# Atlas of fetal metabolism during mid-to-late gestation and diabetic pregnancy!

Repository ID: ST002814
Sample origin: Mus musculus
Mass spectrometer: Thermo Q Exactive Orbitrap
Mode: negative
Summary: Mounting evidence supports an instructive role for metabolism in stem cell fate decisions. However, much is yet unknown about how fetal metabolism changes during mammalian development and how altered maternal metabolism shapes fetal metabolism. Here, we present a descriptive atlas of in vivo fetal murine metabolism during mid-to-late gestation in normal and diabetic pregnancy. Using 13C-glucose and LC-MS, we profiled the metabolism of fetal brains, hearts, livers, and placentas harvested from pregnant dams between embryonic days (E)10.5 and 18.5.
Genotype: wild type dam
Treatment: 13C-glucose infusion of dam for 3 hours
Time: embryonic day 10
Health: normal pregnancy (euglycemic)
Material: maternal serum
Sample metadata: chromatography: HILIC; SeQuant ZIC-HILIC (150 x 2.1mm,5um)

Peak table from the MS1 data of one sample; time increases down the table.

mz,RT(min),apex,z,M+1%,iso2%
668.0526,8.47,2.5e5,-,-,-
312.9043,8.47,1.9e5,-,-,-
329.8732,8.47,1.9e5,-,-,-
111.0071,8.47,1.8e5,-,-,-
513.0199,8.47,1.8e5,-,-,-
743.0469,8.47,1.2e5,-,-,-
109.9022,8.47,1.1e5,-,-,-
82.5083,8.47,1.0e5,-,-,-
73.2863,8.47,7.8e4,-,-,-
426.0207,8.52,4.8e5,-,-,-
239.0154,8.52,3.8e5,-,-,-
503.0335,8.52,3.7e5,-,-,-
328.9741,8.52,3.5e5,-,-,-
521.0552,8.52,2.8e5,-,-,-
210.0273,8.52,2.0e5,-,-,-
87.0071,8.52,2.0e5,-,-,-
316.0209,8.52,1.4e5,-,-,-
112.0388,8.52,1.3e5,-,-,-
166.0121,8.52,1.0e5,-,-,-
78.2630,8.52,9.1e4,-,-,-
91.5664,8.52,7.3e4,-,-,-
130.0858,8.52,6.5e4,-,-,-
291.0221,8.57,4.4e5,-,-,-
190.0343,8.57,2.0e5,-,-,-
292.1415,8.57,1.3e5,-,-,-
99.0071,8.57,1.2e5,-,-,-
982.1137,8.57,8.6e4,-,-,-
90.9697,8.62,3.9e5,-,-,-
328.8633,8.62,3.2e5,-,-,-
164.0274,8.62,2.3e5,-,-,-
312.9939,8.62,1.7e5,-,-,-
85.0279,8.62,1.5e5,-,-,-
290.9442,8.62,1.5e5,-,-,-
283.0187,8.62,1.2e5,-,-,-
96.9758,8.62,8.3e4,-,-,-
653.5765,8.62,7.7e4,-,-,-
313.2004,8.67,1.6e5,-,-,-
164.0436,8.67,1.4e5,-,-,-
369.0600,8.67,1.3e5,-,-,-
156.0010,8.67,9.7e4,-,-,-
73.0279,8.67,8.8e4,-,-,-
129.0541,8.67,6.6e4,-,-,-
102.0545,8.67,6.1e4,-,-,-
329.0851,8.72,3.8e5,-,-,-
353.1474,8.72,1.3e5,-,-,-
182.9699,8.72,1.2e5,-,-,-
398.1284,8.72,1.2e5,-,-,-
227.2003,8.72,1.1e5,-,-,-
113.0228,8.72,7.6e4,-,-,-
160.0235,8.77,4.1e5,-,-,-
88.0381,8.77,1.1e5,-,-,-
182.9537,8.77,1.1e5,-,-,-
131.0333,8.77,7.5e4,-,-,-
470.0473,8.83,1.4e5,-,-,-
475.0499,8.83,1.1e5,-,-,-
240.0171,8.83,4.5e4,-,-,-
140.0102,8.88,3.7e5,-,-,-
102.0262,8.88,2.7e5,-,-,-
148.0227,8.88,1.4e5,-,-,-
182.9903,8.88,1.4e5,-,-,-
103.0295,8.88,1.2e5,-,-,-
112.9594,8.88,7.6e4,-,-,-
145.0315,8.88,7.6e4,-,-,-
233.1536,8.88,5.9e4,-,-,-
195.0497,8.88,5.3e4,-,-,-
239.0586,8.88,5.2e4,-,-,-
145.0597,8.88,5.2e4,-,-,-
116.0337,8.88,4.8e4,-,-,-
284.2664,8.88,3.8e4,-,-,-
90.0262,8.88,3.8e4,-,-,-
193.0340,8.93,3.2e5,-,-,-
261.0717,8.93,3.1e5,-,-,-
182.9542,8.93,1.2e5,-,-,-
194.0372,8.93,8.3e4,-,-,-
229.0105,8.93,8.2e4,-,-,-
195.0405,8.93,5.9e4,-,-,-
607.1297,8.93,5.6e4,-,-,-
633.1736,8.93,4.3e4,-,-,-
274.1394,8.93,4.1e4,-,-,-
144.9668,8.93,3.6e4,-,-,-
196.0439,8.93,3.5e4,-,-,-
171.0650,8.93,3.3e4,-,-,-
411.0280,8.98,2.4e5,-,-,-
431.0143,8.98,2.1e5,-,-,-
449.0250,8.98,1.5e5,-,-,-
182.9374,8.98,1.4e5,-,-,-
221.0588,8.98,1.2e5,-,-,-
509.0039,8.98,6.3e4,-,-,-
194.9955,8.98,4.7e4,-,-,-
177.0391,8.98,4.5e4,-,-,-
116.0701,8.98,3.7e4,-,-,-
130.0494,8.98,3.3e4,-,-,-
157.0490,8.98,3.3e4,-,-,-
143.0697,8.98,3.1e4,-,-,-
130.9971,8.98,2.7e4,-,-,-
281.2476,8.98,2.4e4,-,-,-
131.0698,8.98,2.3e4,-,-,-
185.0802,8.98,2.1e4,-,-,-
96.9786,9.03,2.4e5,-,-,-
622.9583,9.03,1.9e5,-,-,-
359.0484,9.03,1.4e5,-,-,-
307.0060,9.03,1.3e5,-,-,-
444.9782,9.03,1.2e5,-,-,-
720.9348,9.03,1.1e5,1,18,-
288.9956,9.03,1.0e5,-,-,-
103.9973,9.03,8.9e4,-,-,-
450.9718,9.03,8.7e4,-,-,-
96.9707,9.03,7.5e4,-,-,-
242.9901,9.03,7.0e4,-,-,-
96.9551,9.03,6.6e4,-,-,-
818.9115,9.03,6.5e4,-,-,-
194.9350,9.03,6.2e4,-,-,-
152.0338,9.03,4.3e4,-,-,-
333.0577,9.03,2.8e4,-,-,-
78.9652,9.03,2.8e4,-,-,-
145.0602,9.03,2.7e4,-,-,-
840.8924,9.03,2.6e4,-,-,-
140.9158,9.09,3.5e5,-,-,-
98.9723,9.09,1.7e5,-,-,-
220.8824,9.09,1.6e5,-,-,-
294.9263,9.09,1.5e5,-,-,-
122.9053,9.09,1.3e5,-,-,-
318.8593,9.09,1.3e5,-,-,-
170.9954,9.09,1.2e5,-,-,-
624.7982,9.09,1.2e5,-,-,-
194.9164,9.09,1.0e5,-,-,-
238.8931,9.09,1.0e5,-,-,-
445.9760,9.09,8.9e4,-,-,-
640.9309,9.09,8.9e4,1,52,-
542.9546,9.09,8.3e4,-,-,-
194.9544,9.09,8.0e4,-,-,-
510.9932,9.09,7.3e4,-,-,-
194.9761,9.09,7.2e4,-,-,-
336.8693,9.09,6.8e4,-,-,-
539.9460,9.09,6.2e4,-,-,-
487.0352,9.09,5.9e4,-,-,-
277.0321,9.09,5.8e4,-,-,-
197.8936,9.09,5.7e4,-,-,-
543.9529,9.09,5.7e4,-,-,-
526.8203,9.09,5.1e4,-,-,-
544.9497,9.09,4.4e4,-,-,-
194.9525,9.09,4.3e4,-,-,-
428.8436,9.09,3.6e4,-,-,-
744.7575,9.09,2.2e4,-,-,-
139.0054,9.09,1.9e4,-,-,-
144.0650,9.09,1.5e4,-,-,-
610.7970,9.14,3.9e5,-,-,-
334.8782,9.14,3.6e5,-,-,-
132.9950,9.14,3.6e5,-,-,-
133.0285,9.14,3.3e5,-,-,-
133.0532,9.14,3.1e5,1,18,-
488.8751,9.14,2.4e5,-,-,-
258.9907,9.14,2.3e5,1,9,-
414.8442,9.14,2.3e5,-,-,-
358.9828,9.14,1.8e5,1,10,-
196.9493,9.14,1.7e5,-,-,-
356.9674,9.14,1.7e5,-,-,-
182.8979,9.14,1.1e5,-,-,-
182.9950,9.14,1.1e5,-,-,-
432.8547,9.14,1.1e5,-,-,-
163.0233,9.14,8.5e4,-,-,-
158.9237,9.14,7.5e4,-,-,-
586.8516,9.14,6.7e4,-,-,-
133.0168,9.14,6.6e4,-,-,-
157.0128,9.14,5.1e4,-,-,-
510.8433,9.14,5.0e4,-,-,-
416.8363,9.14,4.9e4,-,-,-
601.9857,9.14,3.9e4,-,-,-
392.9032,9.14,3.8e4,-,-,-
330.8778,9.14,3.3e4,-,-,-
496.8610,9.14,3.1e4,-,-,-
398.8843,9.14,2.6e4,-,-,-
434.8491,9.14,2.0e4,-,-,-
261.1486,9.14,1.7e4,-,-,-
646.7816,9.14,1.7e4,-,-,-
157.0601,9.14,1.7e4,-,-,-
307.0771,9.20,3.3e5,1,14,-
510.8586,9.20,2.0e5,-,-,-
71.0123,9.20,1.7e5,-,-,-
96.9570,9.20,1.6e5,-,-,-
238.9758,9.20,1.5e5,-,-,-
405.0535,9.20,1.5e5,-,-,-
275.0207,9.20,1.3e5,-,-,-
608.8346,9.20,1.0e5,-,-,-
118.0121,9.20,9.3e4,-,-,-
194.9135,9.20,6.8e4,-,-,-
98.0232,9.20,5.1e4,-,-,-
134.0212,9.20,4.4e4,-,-,-
105.0177,9.20,4.0e4,-,-,-
237.9794,9.20,3.9e4,-,-,-
458.8510,9.20,3.8e4,-,-,-
105.0541,9.20,3.3e4,-,-,-
115.0155,9.20,3.2e4,-,-,-
234.0000,9.20,2.8e4,-,-,-
96.9830,9.20,2.5e4,-,-,-
249.1486,9.20,2.4e4,-,-,-
666.7545,9.20,2.3e4,-,-,-
325.1829,9.20,2.1e4,-,-,-
652.7529,9.20,2.1e4,-,-,-
623.9643,9.20,2.0e4,-,-,-
